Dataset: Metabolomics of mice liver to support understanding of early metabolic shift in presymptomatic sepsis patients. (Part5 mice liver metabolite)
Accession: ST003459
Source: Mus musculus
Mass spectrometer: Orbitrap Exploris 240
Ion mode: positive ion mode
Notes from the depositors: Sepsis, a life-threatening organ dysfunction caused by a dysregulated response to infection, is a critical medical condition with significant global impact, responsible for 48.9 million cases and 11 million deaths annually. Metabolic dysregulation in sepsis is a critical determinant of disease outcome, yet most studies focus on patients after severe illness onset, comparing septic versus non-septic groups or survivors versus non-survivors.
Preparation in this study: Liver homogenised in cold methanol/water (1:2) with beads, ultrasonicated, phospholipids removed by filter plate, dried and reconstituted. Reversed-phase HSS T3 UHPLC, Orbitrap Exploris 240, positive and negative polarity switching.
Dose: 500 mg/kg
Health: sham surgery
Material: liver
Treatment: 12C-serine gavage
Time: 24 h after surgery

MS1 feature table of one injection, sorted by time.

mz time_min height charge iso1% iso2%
188.128 10.64 2.8e5 - - -
237.221 10.64 8.3e4 - - -
548.452 10.64 8.3e4 - - -
296.899 10.64 7.5e4 - - -
242.248 10.64 6.4e4 - - -
165.112 10.64 6.3e4 - - -
341.209 10.65 2.0e5 - - -
189.112 10.65 1.1e5 - - -
320.279 10.65 1.1e5 - - -
187.133 10.65 9.2e4 - - -
70.065 10.65 8.9e4 - - -
111.080 10.65 8.9e4 - - -
67.054 10.65 7.9e4 - - -
315.134 10.65 7.8e4 - - -
749.464 10.68 1.5e5 2 70 -
89.071 10.68 8.7e4 - - -
319.284 10.68 8.4e4 - - -
363.310 10.68 8.1e4 - - -
776.573 10.69 1.5e5 - - -
422.311 10.69 7.7e4 - - -
184.133 10.69 7.7e4 - - -
532.351 10.70 6.6e5 1 27 -
732.547 10.70 2.3e5 1 42 -
727.451 10.70 2.2e5 2 88 -
457.350 10.70 1.4e5 - - -
243.195 10.70 8.7e4 - - -
89.085 10.70 8.6e4 - - -
565.855 10.70 7.9e4 - - -
452.395 10.71 6.4e5 1 30 -
401.338 10.71 2.4e5 - - -
261.221 10.71 1.8e5 - - -
127.112 10.71 9.8e4 - - -
559.289 10.71 9.2e4 - - -
123.055 10.71 8.6e4 - - -
135.102 10.71 7.8e4 - - -
70.073 10.71 7.5e4 - - -
300.290 10.71 7.4e4 - - -
135.117 10.71 7.4e4 - - -
257.247 10.71 7.2e4 - - -
472.780 10.71 7.0e4 - - -
343.296 10.71 6.2e4 - - -
369.428 10.72 9.5e4 - - -
109.065 10.72 8.7e4 - - -
215.126 10.72 6.4e4 - - -
139.075 10.72 6.3e4 - - -
688.521 10.73 3.1e5 1 37 -
694.496 10.73 1.4e5 - - -
517.778 10.73 8.0e4 - - -
705.437 10.74 2.5e5 2 100 -
427.378 10.74 9.4e4 - - -
491.309 10.74 7.8e4 - - -
129.055 10.74 7.3e4 - - -
645.498 10.75 1.5e5 - - -
225.185 10.75 8.1e4 - - -
315.134 10.75 7.0e4 - - -
253.142 10.75 6.5e4 - - -
207.174 10.75 6.5e4 - - -
683.424 10.76 4.0e5 2 85 -
518.813 10.76 7.6e4 - - -
331.889 10.76 6.4e4 - - -
88.022 10.76 6.3e4 - - -
601.471 10.77 2.1e5 - - -
503.887 10.77 1.7e5 - - -
470.351 10.77 7.8e4 - - -
661.411 10.78 5.3e5 2 71 -
197.154 10.78 8.2e4 - - -
326.147 10.78 7.8e4 - - -
253.180 10.78 7.7e4 - - -
686.439 10.80 1.6e5 - - -
479.371 10.80 7.2e4 - - -
196.126 10.80 7.0e4 - - -
143.107 10.80 6.6e4 - - -
556.442 10.81 5.9e5 - - -
152.969 10.81 7.2e4 - - -
103.075 10.81 6.6e4 - - -
496.421 10.82 7.2e5 1 33 -
639.398 10.82 6.2e5 2 80 -
576.378 10.82 3.2e5 1 29 -
368.425 10.82 3.2e5 - - -
529.382 10.82 1.1e5 - - -
469.296 10.82 8.5e4 - - -
98.079 10.82 8.2e4 - - -
600.698 10.82 8.0e4 - - -
207.159 10.82 7.4e4 - - -
337.932 10.82 7.0e4 - - -
347.125 10.82 6.6e4 - - -
193.122 10.83 8.3e4 - - -
213.185 10.83 6.7e4 - - -
513.418 10.84 1.8e5 - - -
507.369 10.84 1.5e5 - - -
631.393 10.84 7.9e4 - - -
587.869 10.84 7.4e4 - - -
139.075 10.84 6.8e4 - - -
70.073 10.84 6.7e4 - - -
617.385 10.85 7.1e5 2 74 -
468.390 10.85 5.3e5 1 29 -
485.356 10.85 1.3e5 2 79 -
434.852 10.85 9.0e4 - - -
127.075 10.85 6.9e4 - - -
336.326 10.86 3.4e5 1 25 -
716.516 10.86 1.7e5 - - -
258.214 10.86 7.7e4 - - -
131.070 10.86 7.5e4 - - -
150.112 10.86 7.4e4 - - -
716.437 10.86 6.6e4 - - -
424.363 10.87 3.8e5 - - -
481.818 10.87 3.5e5 - - -
281.247 10.87 1.7e5 - - -
513.322 10.87 9.6e4 - - -
336.311 10.87 9.5e4 - - -
579.361 10.87 9.3e4 - - -
99.080 10.87 9.3e4 - - -
517.779 10.87 9.3e4 - - -
649.304 10.87 8.7e4 - - -
244.191 10.87 8.4e4 - - -
804.489 10.87 7.6e4 - - -
463.342 10.88 1.7e5 2 54 -
504.389 10.88 1.4e5 - - -
358.308 10.88 1.1e5 - - -
291.195 10.88 6.5e4 - - -
580.416 10.89 9.1e4 - - -
246.862 10.89 8.3e4 - - -
233.175 10.89 7.2e4 - - -
495.224 10.89 6.8e4 - - -
148.097 10.89 6.2e4 - - -
441.330 10.90 1.9e5 - - -
291.232 10.90 9.1e4 - - -
84.044 10.90 7.0e4 - - -
237.185 10.90 6.8e4 - - -
144.983 10.90 6.7e4 - - -
184.133 10.90 6.1e4 - - -
151.112 10.92 9.8e4 - - -
420.319 10.92 9.4e4 - - -
702.536 10.92 7.9e4 - - -
187.133 10.92 7.0e4 - - -
215.126 10.92 6.6e4 - - -
365.303 10.93 9.0e4 - - -
97.101 10.93 7.9e4 - - -
244.227 10.93 6.5e4 - - -
313.178 10.93 6.3e4 - - -
540.447 10.94 4.0e5 1 34 -
620.404 10.94 2.1e5 - - -
804.489 10.94 1.1e5 - - -
658.511 10.94 1.0e5 - - -
629.467 10.94 8.4e4 - - -
820.599 10.95 1.1e5 - - -
421.341 10.95 1.1e5 - - -
197.154 10.95 6.6e4 - - -
399.358 10.96 4.7e5 1 27 -
584.437 10.96 2.5e5 1 39 -
557.348 10.96 8.5e4 - - -
624.237 10.96 7.9e4 - - -
354.270 10.96 7.4e4 - - -
679.341 10.96 6.9e4 - - -
172.170 10.96 6.8e4 - - -
446.802 10.96 6.6e4 - - -
207.159 10.96 6.5e4 - - -
190.988 10.96 6.4e4 - - -
514.377 10.97 1.1e5 - - -
536.390 10.97 1.1e5 - - -
469.295 10.97 1.0e5 - - -
760.463 10.97 9.9e4 - - -
402.358 10.97 6.9e4 - - -
776.573 10.98 1.8e5 - - -
136.990 10.98 8.3e4 - - -
543.842 10.98 7.5e4 - - -
732.547 10.99 3.1e5 1 44 -
468.290 10.99 1.6e5 - - -
313.310 10.99 7.0e4 - - -
309.240 10.99 6.8e4 - - -
285.298 10.99 6.1e4 - - -
461.363 11.00 1.0e5 - - -
123.055 11.00 7.4e4 - - -
540.411 11.02 2.6e5 1 33 -
584.473 11.02 2.2e5 - - -
664.429 11.02 1.3e5 - - -
255.158 11.02 8.8e4 - - -
135.117 11.02 7.2e4 - - -
113.096 11.02 6.9e4 - - -
564.359 11.02 6.8e4 - - -
631.393 11.02 6.7e4 - - -
103.050 11.02 6.4e4 - - -
507.319 11.03 6.7e5 2 58 -
688.521 11.03 4.5e5 1 40 -
255.232 11.03 3.8e5 1 18 -
237.221 11.03 2.2e5 - - -
492.364 11.03 9.1e4 - - -
277.214 11.03 7.8e4 - - -
258.214 11.03 7.5e4 - - -
154.123 11.03 6.6e4 - - -
242.248 11.04 1.0e5 - - -
85.101 11.04 1.0e5 - - -
470.351 11.04 8.6e4 - - -
183.174 11.04 7.2e4 - - -
231.232 11.04 6.9e4 - - -
150.112 11.04 6.3e4 - - -
98.079 11.04 6.2e4 - - -
952.578 11.05 2.0e5 1 66 -
193.143 11.05 8.6e4 - - -
197.154 11.05 8.0e4 - - -
347.125 11.05 7.0e4 - - -
131.070 11.05 6.9e4 - - -
496.421 11.05 6.6e4 - - -
716.437 11.05 6.3e4 - - -
315.134 11.05 6.2e4 - - -
193.970 11.05 6.1e4 - - -
644.494 11.06 6.4e5 1 40 -
485.306 11.06 3.9e5 1 22 -
86.060 11.06 9.1e4 - - -
414.270 11.07 2.8e5 - - -
522.356 11.07 2.0e5 - - -
377.326 11.07 7.3e4 - - -
129.048 11.07 6.0e4 - - -
392.288 11.08 7.5e5 - - -
167.034 11.08 8.7e4 - - -
628.499 11.08 8.5e4 - - -
908.552 11.09 2.9e5 1 63 -
672.490 11.09 1.6e5 - - -
463.293 11.09 1.4e5 - - -
496.340 11.09 1.0e5 - - -
528.768 11.09 8.0e4 - - -
708.457 11.09 8.0e4 - - -
237.185 11.09 7.0e4 - - -
429.240 11.10 1.9e5 - - -
422.327 11.10 1.0e5 - - -
297.279 11.10 9.3e4 - - -
136.990 11.10 6.2e4 - - -
864.526 11.11 3.6e5 1 61 -
699.267 11.11 3.0e5 - - -
71.086 11.11 2.7e5 - - -
452.358 11.11 1.2e5 - - -
89.071 11.11 9.6e4 - - -
277.180 11.11 8.3e4 - - -
471.796 11.11 7.4e4 - - -
312.362 11.12 1.6e5 - - -
393.291 11.12 1.2e5 - - -
472.780 11.12 7.5e4 - - -
113.132 11.12 7.4e4 - - -
229.143 11.12 6.6e4 - - -
246.178 11.12 6.6e4 - - -
439.380 11.12 6.5e4 - - -
358.368 11.14 1.8e5 - - -
479.371 11.14 7.4e4 - - -
628.463 11.15 2.2e5 1 44 -
193.159 11.15 6.6e4 - - -
135.102 11.15 6.5e4 - - -
106.086 11.15 6.5e4 - - -
820.500 11.16 4.2e5 1 54 -
352.321 11.16 9.8e4 - - -
624.236 11.16 8.0e4 - - -
163.075 11.16 6.7e4 - - -
168.102 11.17 7.2e4 - - -
292.285 11.18 3.5e5 - - -
297.241 11.18 1.8e5 - - -
407.337 11.18 1.4e5 - - -
323.916 11.18 9.3e4 - - -
249.206 11.18 7.8e4 - - -
637.305 11.19 2.5e5 1 29 -
243.195 11.19 7.8e4 - - -
659.287 11.20 2.8e5 - - -
512.316 11.20 1.2e5 - - -
513.322 11.20 1.2e5 - - -
675.261 11.20 1.1e5 - - -
267.231 11.20 7.9e4 - - -
343.296 11.20 6.1e4 - - -
363.311 11.21 6.5e5 - - -
336.311 11.21 5.7e5 1 20 -
776.473 11.21 4.1e5 1 47 -
327.078 11.21 8.6e4 - - -
600.698 11.21 7.5e4 - - -
215.126 11.21 7.2e4 - - -
119.086 11.21 6.5e4 - - -
296.899 11.22 9.0e4 - - -
253.180 11.22 7.8e4 - - -
233.175 11.22 6.3e4 - - -
257.248 11.23 7.3e4 - - -
331.889 11.23 6.8e4 - - -
683.294 11.24 6.4e5 - - -
540.411 11.24 2.7e5 1 31 -
564.359 11.24 9.2e4 - - -
174.962 11.24 7.4e4 - - -
619.527 11.24 7.1e4 - - -
258.215 11.24 7.0e4 - - -
365.303 11.24 6.5e4 - - -
732.447 11.26 4.0e5 1 43 -
469.296 11.26 9.9e4 - - -
491.309 11.26 9.5e4 - - -
433.332 11.26 7.2e4 - - -
573.358 11.26 7.2e4 - - -
481.890 11.26 6.2e4 - - -
269.248 11.27 3.1e5 - - -
470.350 11.27 1.1e5 - - -
237.221 11.27 1.0e5 - - -
109.065 11.27 8.3e4 - - -
313.310 11.27 7.7e4 - - -
297.279 11.27 7.5e4 - - -
507.793 11.27 7.2e4 - - -
93.070 11.27 6.0e4 - - -
556.342 11.28 1.2e5 - - -
309.240 11.28 1.1e5 - - -
535.335 11.28 9.2e4 - - -
521.829 11.28 8.9e4 - - -
213.185 11.28 7.0e4 - - -
193.122 11.28 6.8e4 - - -
496.384 11.29 2.1e5 - - -
315.253 11.29 8.9e4 - - -
213.160 11.29 8.5e4 - - -
84.044 11.30 1.0e5 - - -
517.779 11.30 7.9e4 - - -
369.384 11.30 6.8e4 - - -
163.075 11.30 6.7e4 - - -
688.421 11.31 3.4e5 1 44 -
280.263 11.31 2.1e5 - - -
448.336 11.31 9.6e4 - - -
135.102 11.31 6.8e4 - - -
478.368 11.31 6.7e4 - - -
440.869 11.31 6.3e4 - - -
644.395 11.32 2.7e5 1 58 -
600.368 11.32 1.7e5 - - -
472.780 11.32 8.5e4 - - -
601.373 11.33 1.2e5 - - -
267.268 11.33 8.0e4 - - -
679.341 11.33 8.0e4 - - -
237.185 11.33 6.1e4 - - -
404.312 11.34 1.1e5 - - -
98.079 11.34 7.2e4 - - -
244.227 11.34 6.6e4 - - -
88.022 11.34 6.3e4 - - -
349.237 11.35 1.8e5 - - -
452.358 11.35 1.0e5 - - -
551.345 11.35 8.3e4 - - -
181.987 11.35 7.0e4 - - -
144.983 11.35 6.7e4 - - -
790.589 11.37 1.6e5 - - -
700.264 11.37 1.3e5 - - -
114.066 11.37 8.6e4 - - -
834.614 11.37 8.1e4 - - -
479.371 11.37 7.9e4 - - -
75.811 11.37 7.1e4 - - -
113.096 11.37 6.8e4 - - -
177.956 11.37 6.6e4 - - -
684.297 11.38 1.2e5 - - -
426.324 11.38 1.1e5 - - -
746.563 11.39 2.8e5 1 54 -
492.364 11.39 7.8e4 - - -
514.377 11.39 6.4e4 - - -
313.310 11.39 6.3e4 - - -
529.332 11.39 6.2e4 - - -
518.813 11.40 6.9e4 - - -
517.779 11.40 6.4e4 - - -
615.455 11.40 6.0e4 - - -
289.274 11.41 2.1e5 - - -
291.195 11.41 8.4e4 - - -
152.969 11.41 7.6e4 - - -
702.536 11.42 4.5e5 - - -
470.351 11.42 7.5e4 - - -
187.133 11.42 6.6e4 - - -
150.112 11.43 6.8e4 - - -
225.185 11.43 6.3e4 - - -
153.127 11.44 7.3e4 - - -
402.358 11.44 6.6e4 - - -
285.206 11.44 6.2e4 - - -
210.110 11.44 6.1e4 - - -
703.540 11.45 1.9e5 - - -
554.409 11.45 1.5e5 - - -
97.101 11.45 7.9e4 - - -
595.372 11.45 7.9e4 - - -
207.159 11.45 6.6e4 - - -
331.889 11.45 6.2e4 - - -
565.855 11.46 7.7e4 - - -
579.362 11.46 6.7e4 - - -
88.022 11.46 6.7e4 - - -
246.178 11.46 6.6e4 - - -
481.891 11.46 6.5e4 - - -
485.811 11.47 7.0e5 - - -
658.510 11.47 6.3e5 1 41 -
503.822 11.47 3.7e5 - - -
471.796 11.47 2.0e5 - - -
470.812 11.47 1.9e5 - - -
521.772 11.47 1.5e5 - - -
143.070 11.47 7.9e4 - - -
70.073 11.47 6.8e4 - - -
133.962 11.47 6.3e4 - - -
489.315 11.47 6.2e4 - - -
553.407 11.49 5.1e5 - - -
269.211 11.49 6.4e4 - - -
127.075 11.50 7.0e4 - - -
244.227 11.50 6.9e4 - - -
469.329 11.51 9.1e4 - - -
209.190 11.51 8.5e4 - - -
123.055 11.51 8.2e4 - - -
125.032 11.51 8.1e4 - - -
632.277 11.51 6.6e4 - - -
377.326 11.52 8.8e4 - - -
440.869 11.52 6.9e4 - - -
230.183 11.52 6.8e4 - - -
139.075 11.53 8.0e4 - - -
206.089 11.53 7.6e4 - - -
135.117 11.53 7.0e4 - - -
237.221 11.53 6.3e4 - - -
